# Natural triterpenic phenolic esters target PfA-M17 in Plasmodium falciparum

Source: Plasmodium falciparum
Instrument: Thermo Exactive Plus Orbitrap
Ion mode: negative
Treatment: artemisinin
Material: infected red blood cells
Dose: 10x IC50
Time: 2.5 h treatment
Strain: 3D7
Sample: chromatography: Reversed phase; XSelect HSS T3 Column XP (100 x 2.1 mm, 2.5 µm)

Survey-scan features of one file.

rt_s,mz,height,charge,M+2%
3,155.001,7.5e5,-,-
3,116.928,7.4e5,-,-
4,119.035,5.2e5,-,-
5,96.969,1.5e6,-,-
7,141.017,5.2e6,-,-
8,96.969,1.6e6,-,-
8,119.035,5.1e5,-,-
12,116.928,8.3e5,-,-
18,119.035,5.2e5,-,-
22,116.928,8.8e5,-,-
22,155.001,7.6e5,-,-
22,141.016,5.1e6,-,-
26,116.928,9.6e5,-,-
35,96.969,1.5e6,-,-
35,119.035,5.1e5,-,-
36,174.956,2.0e6,-,-
37,155.001,8.7e5,-,-
40,116.928,1.2e6,-,-
41,96.969,1.5e6,-,-
44,174.956,2.0e6,-,-
46,174.956,1.8e6,-,-
47,116.928,1.2e6,-,-
49,236.991,1.1e6,1,14
49,176.980,7.6e5,1,41
49,485.047,5.4e5,1,35
51,425.039,7.2e5,1,25
51,284.028,6.0e5,1,18
51,169.048,5.4e5,-,-
51,507.042,5.3e5,1,29
52,365.030,3.4e6,1,15
52,447.033,3.0e6,1,11
52,529.036,8.0e5,1,15
54,143.020,1.2e6,-,-
56,119.034,6.5e5,-,-
57,169.048,9.1e5,-,-
58,158.988,6.2e5,-,-
59,225.023,8.4e5,-,-
60,223.013,6.3e5,-,-
63,158.988,9.6e5,-,-
63,141.028,6.5e5,-,-
63,141.063,5.4e5,-,-
66,143.020,2.5e6,-,-
66,140.971,5.9e5,-,-
66,223.013,8.4e5,-,-
67,141.062,8.2e5,-,-
67,305.012,5.9e5,-,-
67,174.956,5.5e5,-,-
68,201.025,2.1e6,-,-
70,119.035,8.9e5,-,-
71,463.007,6.8e5,1,-
71,772.011,5.6e5,1,-
71,223.024,1.1e6,-,-
71,305.029,8.1e5,-,-
71,723.023,5.8e5,1,-
72,797.039,1.4e6,1,9
72,223.015,9.0e5,-,-
72,305.014,6.1e5,-,-
72,145.097,5.7e5,-,-
74,732.013,9.4e5,-,-
74,227.100,5.6e5,-,-
74,715.036,4.3e6,1,-
74,169.048,2.2e6,-,-
74,140.970,1.6e6,1,-
74,141.062,1.5e6,-,-
74,141.024,7.4e5,-,-
74,127.001,6.0e5,-,-
75,140.778,8.9e5,-,-
75,764.024,6.4e5,-,-
75,251.050,6.2e5,-,-
75,731.010,4.4e6,-,-
76,418.973,3.9e6,1,12
76,500.976,3.7e6,1,13
76,582.978,3.5e6,1,13
76,336.970,3.2e6,1,17
76,664.981,2.7e6,1,15
76,598.952,5.2e5,1,24
76,746.984,1.9e6,1,-
76,104.035,8.9e5,-,-
76,213.049,8.6e5,-,-
76,254.967,5.8e5,-,-
76,680.955,5.4e5,-,-
77,131.046,1.8e6,-,-
77,266.061,1.6e6,-,-
77,430.067,7.6e5,-,-
78,184.058,4.7e6,1,-
78,102.056,3.3e6,1,-
78,173.104,1.5e6,1,-
78,348.064,1.3e6,1,-
78,318.067,1.0e6,1,-
78,140.970,1.0e6,-,-
78,255.107,6.4e5,-,-
78,320.033,5.5e5,-,-
78,170.043,4.9e6,1,-
78,186.038,3.8e6,1,-
78,483.099,3.0e6,-,-
78,213.049,2.7e6,-,-
78,156.027,2.4e6,1,-
78,309.067,1.7e6,-,-
78,165.077,1.3e6,-,-
78,565.102,1.2e6,-,-
78,252.046,1.1e6,-,-
78,268.041,8.6e5,-,-
78,417.070,8.2e5,-,-
78,334.049,8.1e5,-,-
78,391.070,7.7e5,-,-
78,499.073,7.4e5,-,-
78,238.030,6.9e5,-,-
78,295.051,5.3e5,-,-
78,403.082,5.2e5,-,-
79,88.040,5.2e6,1,-
79,321.079,4.0e6,1,-
79,263.096,3.2e6,1,6
79,89.024,2.3e6,-,-
79,335.068,2.2e6,1,-
79,200.053,2.2e6,1,-
79,180.059,1.6e6,-,-
79,143.034,1.3e6,-,-
79,222.014,9.8e5,-,-
79,364.115,9.4e5,-,-
79,101.024,9.1e5,-,-
79,127.051,8.0e5,-,-
79,334.104,7.2e5,-,-
79,579.173,6.4e5,-,-
79,217.002,6.1e5,-,-
79,414.142,5.8e5,-,-
79,212.053,5.3e5,-,-
79,362.136,5.3e5,-,-
79,284.098,5.1e6,1,-
79,104.035,4.6e6,1,-
79,392.160,2.6e6,1,-
79,334.125,2.0e6,-,-
79,311.109,1.7e6,1,-
79,113.024,1.5e6,-,-
79,254.087,1.4e6,-,-
79,155.001,1.3e6,-,-
79,405.141,1.3e6,1,-
79,348.120,1.2e6,-,-
79,378.130,1.0e6,-,-
79,113.035,8.6e5,-,-
79,310.113,7.6e5,1,16
79,391.126,5.8e5,-,-
79,214.048,5.4e5,-,-
79,400.091,5.4e5,-,-
79,128.035,5.1e5,-,-
80,130.050,4.0e6,1,9
80,369.144,2.2e6,1,-
80,333.078,1.4e6,1,7
80,513.144,5.6e5,1,10
80,735.269,5.2e5,1,-
80,368.148,5.0e5,1,60
80,238.088,2.2e6,-,-
80,240.089,1.6e6,1,-
80,713.287,7.0e5,1,13
80,271.106,6.6e5,1,-
81,143.034,1.3e6,-,-
81,237.082,1.2e6,-,-
81,101.024,1.1e6,1,-
81,237.055,5.8e5,-,-
82,237.084,2.8e6,-,-
82,89.024,2.5e6,-,-
82,658.254,1.9e6,1,9
82,477.175,7.4e5,1,14
82,237.100,7.3e5,1,-
82,616.207,5.8e5,1,-
82,379.113,5.8e5,-,-
82,88.040,2.8e6,-,-
82,119.035,2.5e6,1,5
82,161.045,2.4e6,-,-
82,113.024,1.4e6,1,-
82,328.127,8.8e5,-,-
82,419.169,6.5e5,1,-
82,131.034,6.2e5,1,-
83,237.192,8.0e5,-,-
83,600.219,7.5e5,1,-
83,143.034,1.3e6,-,-
83,149.045,5.4e5,1,-
84,320.074,2.9e6,-,-
84,180.059,1.4e6,-,-
84,422.142,2.2e6,1,-
84,237.096,1.6e6,-,-
84,561.175,8.7e5,1,-
85,114.056,4.6e6,-,-
85,130.062,6.8e5,-,-
85,272.090,6.2e5,-,-
85,237.064,5.2e5,1,28
86,118.051,2.1e6,-,-
86,425.145,1.7e6,1,3
86,603.222,6.8e5,-,-
87,323.077,3.1e6,-,-
87,244.083,6.8e5,-,-
87,130.050,1.7e6,-,-
87,297.121,1.0e6,1,-
87,215.032,7.4e5,-,-
87,387.143,5.9e5,1,6
88,174.956,5.2e5,-,-
88,118.051,2.0e6,-,-
89,294.119,2.5e6,1,-
89,281.030,8.3e5,-,-
90,196.058,5.0e5,-,-
90,154.062,1.2e6,1,-
